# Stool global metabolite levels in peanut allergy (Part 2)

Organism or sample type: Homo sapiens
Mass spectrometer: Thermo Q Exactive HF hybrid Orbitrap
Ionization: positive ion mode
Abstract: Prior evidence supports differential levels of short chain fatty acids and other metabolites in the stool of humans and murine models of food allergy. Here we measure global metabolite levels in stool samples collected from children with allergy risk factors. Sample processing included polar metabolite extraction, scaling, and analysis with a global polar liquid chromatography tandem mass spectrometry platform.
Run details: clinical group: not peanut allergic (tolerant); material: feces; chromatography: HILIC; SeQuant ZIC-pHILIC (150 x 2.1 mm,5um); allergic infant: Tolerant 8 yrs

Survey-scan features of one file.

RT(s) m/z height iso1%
252 189.132 1.6e5 -
252 210.077 1.5e5 -
252 251.102 1.5e5 -
252 309.085 1.4e5 -
254 240.087 5.5e5 -
254 134.082 3.4e5 -
254 232.154 3.1e5 -
254 288.119 2.6e5 -
254 218.139 2.5e5 -
254 141.103 2.0e5 -
254 151.033 1.7e5 -
254 222.076 1.6e5 -
254 257.149 1.3e5 -
255 326.160 1.4e5 -
255 196.061 1.3e5 -
255 242.139 1.3e5 -
255 308.161 1.3e5 -
255 305.149 1.3e5 -
256 252.124 3.3e5 -
256 174.023 2.7e5 -
256 218.103 1.8e5 -
257 244.118 2.7e5 -
257 323.125 2.0e5 -
257 350.170 1.4e5 -
257 186.149 1.4e5 -
259 151.097 3.9e5 -
259 231.134 3.9e5 -
259 130.087 3.0e5 -
259 198.113 2.7e5 -
259 193.123 2.1e5 -
259 164.071 2.1e5 -
259 135.102 2.1e5 -
259 299.159 2.0e5 -
259 208.097 2.0e5 -
259 269.149 1.8e5 -
259 249.128 1.7e5 -
259 86.061 1.6e5 -
259 172.007 1.5e5 -
259 263.102 1.3e5 -
260 250.119 3.5e5 -
